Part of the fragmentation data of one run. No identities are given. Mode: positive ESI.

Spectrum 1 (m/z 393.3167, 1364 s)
mz,intensity
393.3165,69
326.2437,4
325.2508,24
324.2462,100
323.2385,6

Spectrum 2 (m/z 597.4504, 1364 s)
mz,intensity
597.4490,100
595.3810,3

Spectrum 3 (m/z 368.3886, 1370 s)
mz,intensity
368.4247,31
368.3888,100

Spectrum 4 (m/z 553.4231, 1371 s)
mz,intensity
553.4228,100
551.3551,3

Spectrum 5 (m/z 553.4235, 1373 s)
mz,intensity
553.4236,100
551.3564,2

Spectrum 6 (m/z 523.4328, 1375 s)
mz,intensity
523.4339,100
521.4538,8
267.1939,13

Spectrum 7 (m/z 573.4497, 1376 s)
mz,intensity
573.4485,100
571.4698,6

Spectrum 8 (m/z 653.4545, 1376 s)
mz,intensity
653.4551,32
598.3913,10
597.3864,27
596.3835,100
584.4371,10
583.4335,15
541.3304,6

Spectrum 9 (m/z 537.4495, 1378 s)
mz,intensity
537.4495,89
282.2123,17
281.2092,100
265.9635,5
226.9516,4
129.9873,4

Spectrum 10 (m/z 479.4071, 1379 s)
mz,intensity
479.4070,100
223.1664,1
196.1393,4
195.1357,45

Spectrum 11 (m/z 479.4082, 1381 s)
mz,intensity
479.4080,100
223.1673,1
196.1399,6
195.1363,47

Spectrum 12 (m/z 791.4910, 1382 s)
mz,intensity
725.5085,11
724.5051,48
723.5018,100

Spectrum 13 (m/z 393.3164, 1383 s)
mz,intensity
393.3166,82
326.2418,4
325.2510,31
324.2463,100
323.2401,6

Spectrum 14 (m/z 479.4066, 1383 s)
mz,intensity
479.4073,100
196.1390,5
195.1360,42

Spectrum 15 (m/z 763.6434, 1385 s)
mz,intensity
395.3168,5
394.3203,23
393.3169,100
325.2505,6
324.2466,20

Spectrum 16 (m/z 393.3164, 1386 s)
mz,intensity
393.3162,66
326.2431,3
325.2505,26
324.2460,100
323.2376,6

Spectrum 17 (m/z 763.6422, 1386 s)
mz,intensity
395.3157,4
394.3197,24
393.3163,100
325.2499,5
324.2461,21
323.2384,2

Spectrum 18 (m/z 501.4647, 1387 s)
mz,intensity
501.4642,100
499.4488,20
226.9517,3

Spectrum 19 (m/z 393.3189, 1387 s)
mz,intensity
393.3164,73
326.2498,5
325.2506,27
324.2458,100
323.2371,4

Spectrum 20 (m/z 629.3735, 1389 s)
mz,intensity
629.3733,100
627.5322,5
627.4927,2
561.4382,2
560.4368,7
559.4336,14
90.9770,2

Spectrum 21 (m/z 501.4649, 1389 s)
mz,intensity
501.4644,100
499.4488,21
226.9520,3
158.9645,2
90.9769,2

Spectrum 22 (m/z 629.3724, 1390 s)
mz,intensity
629.3736,100
627.5320,6
561.4408,3
560.4373,14
559.4338,24
90.9770,3

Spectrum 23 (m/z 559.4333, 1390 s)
mz,intensity
559.4338,100
557.4907,98
557.4526,6
293.1271,15

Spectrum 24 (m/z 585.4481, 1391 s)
mz,intensity
585.4478,100
583.5059,5

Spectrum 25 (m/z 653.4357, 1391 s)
mz,intensity
594.3710,5
587.4543,6
586.4518,43
585.4483,100
90.9763,8

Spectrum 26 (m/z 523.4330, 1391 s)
mz,intensity
523.4321,33
268.1967,11
267.1934,100

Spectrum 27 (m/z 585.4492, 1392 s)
mz,intensity
585.5203,5
585.4836,10
585.4482,100

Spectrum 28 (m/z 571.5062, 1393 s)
mz,intensity
571.5062,100
569.4910,21

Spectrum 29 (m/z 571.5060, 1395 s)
mz,intensity
571.5054,100
569.4891,11
124.0871,2

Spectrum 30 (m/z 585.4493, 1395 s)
mz,intensity
585.4485,100
583.5064,3

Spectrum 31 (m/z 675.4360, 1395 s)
mz,intensity
675.4363,100
673.5746,8
611.4630,4

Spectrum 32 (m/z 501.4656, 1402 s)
mz,intensity
501.4645,100
499.4484,7

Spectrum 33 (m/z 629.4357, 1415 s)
mz,intensity
627.5311,11
563.4568,5
562.4523,34
561.4491,100
90.9767,15

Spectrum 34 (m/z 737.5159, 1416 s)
mz,intensity
737.5164,100
561.4495,6
495.2931,5

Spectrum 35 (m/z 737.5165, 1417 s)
mz,intensity
737.5177,100
561.4481,3
495.2928,5
483.2925,3

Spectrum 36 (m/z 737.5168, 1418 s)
mz,intensity
737.5173,100
495.2922,5
483.2909,3

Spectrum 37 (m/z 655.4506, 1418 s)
mz,intensity
589.4719,5
588.4666,32
587.4635,100
90.9767,11

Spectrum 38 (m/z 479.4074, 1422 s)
mz,intensity
479.4074,100
477.4281,99

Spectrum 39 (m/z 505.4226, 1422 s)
mz,intensity
505.4231,100
503.4428,7
123.0422,5

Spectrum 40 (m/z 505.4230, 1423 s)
mz,intensity
505.4226,100
503.4423,7

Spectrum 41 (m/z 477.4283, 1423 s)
mz,intensity
477.4274,100

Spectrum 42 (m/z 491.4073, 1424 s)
mz,intensity
491.4421,3
491.4071,100

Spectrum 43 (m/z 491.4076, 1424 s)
mz,intensity
491.4070,100
489.4293,2

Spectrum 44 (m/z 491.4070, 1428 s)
mz,intensity
491.4072,100

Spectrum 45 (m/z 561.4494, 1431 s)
mz,intensity
561.4493,100
559.5045,13
559.4705,9

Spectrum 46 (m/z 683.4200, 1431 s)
mz,intensity
683.4197,100
613.4814,6

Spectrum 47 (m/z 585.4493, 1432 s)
mz,intensity
585.4484,100
583.5074,5

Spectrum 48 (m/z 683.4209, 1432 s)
mz,intensity
683.4207,100
613.4810,2

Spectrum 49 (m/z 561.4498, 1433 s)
mz,intensity
561.4490,100
559.5071,4
559.4703,3
333.2404,3
311.2584,3

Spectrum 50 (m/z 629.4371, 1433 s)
mz,intensity
627.5326,3
563.4563,6
562.4521,44
561.4490,100
90.9769,12

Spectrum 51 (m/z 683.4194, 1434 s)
mz,intensity
683.4199,100
613.4820,1

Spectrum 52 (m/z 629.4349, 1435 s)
mz,intensity
627.5333,3
563.4546,7
562.4522,33
561.4490,100
90.9768,13

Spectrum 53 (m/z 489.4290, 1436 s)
mz,intensity
489.4284,100
487.3606,11

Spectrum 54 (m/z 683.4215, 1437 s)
mz,intensity
683.4208,100
637.4549,1
636.4522,1
613.4814,1

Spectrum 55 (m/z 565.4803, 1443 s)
mz,intensity
565.4806,100
282.2124,5
281.2093,34
226.9517,56
90.9764,11

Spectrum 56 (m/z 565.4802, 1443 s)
mz,intensity
565.4808,100
282.2114,6
281.2096,34
226.9521,33
158.9647,4
90.9766,6

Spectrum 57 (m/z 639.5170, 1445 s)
mz,intensity
639.5172,100
639.4096,3

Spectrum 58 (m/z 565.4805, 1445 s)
mz,intensity
565.4797,100
282.2123,7
281.2088,49
226.9516,45
158.9643,3
105.0704,3
90.9768,10

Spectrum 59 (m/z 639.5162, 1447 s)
mz,intensity
639.5162,100
637.5015,3

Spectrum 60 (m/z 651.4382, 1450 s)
mz,intensity
651.4387,100
649.4517,3
523.2811,2

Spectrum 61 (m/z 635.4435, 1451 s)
mz,intensity
635.4430,100
633.4509,1
620.4188,1
607.4012,1
606.3995,6
605.3955,13
579.3776,1
578.3692,1
577.3629,1
430.2841,1
360.2216,1
359.2190,5
243.1360,5
228.1126,2
226.9518,6
90.9770,1

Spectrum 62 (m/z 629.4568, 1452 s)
mz,intensity
627.5325,6
613.4524,10
612.4489,42
611.4465,100
584.4558,4
583.4500,8
573.3943,6
556.3877,10
555.3831,16
528.3908,6
527.3874,11
517.3316,6
501.3012,5
500.3282,4
499.3208,13
471.3244,5
443.2591,6
415.2633,6
275.0721,4
261.0548,4

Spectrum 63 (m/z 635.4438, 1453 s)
mz,intensity
635.4438,100
620.4203,1
607.4022,1
606.3998,5
605.3964,12
580.3842,1
579.3793,1
578.3712,1
577.3647,1
575.3495,1
563.3494,1
401.2437,1
387.2292,1
377.2841,1
359.2195,3
244.1395,1
243.1362,6
228.1119,2
226.9517,4
90.9768,1

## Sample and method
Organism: Pseudo-nitzschia multistriata
Instrument: Bruker Daltonics maXis series
Preparation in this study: Cells filtered, lyophilized, sequentially extracted with dichloromethane, dichloromethane:methanol 1:1 and methanol; C18 UPLC, water/acetonitrile with formic acid, positive ESI, Bruker maXis QToF data-dependent MS/MS.
Study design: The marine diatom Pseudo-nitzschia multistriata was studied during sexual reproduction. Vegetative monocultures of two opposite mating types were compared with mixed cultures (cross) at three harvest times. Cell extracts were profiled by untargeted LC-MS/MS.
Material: cell pellet endo-metabolites
Medium: artificial sea water
Study: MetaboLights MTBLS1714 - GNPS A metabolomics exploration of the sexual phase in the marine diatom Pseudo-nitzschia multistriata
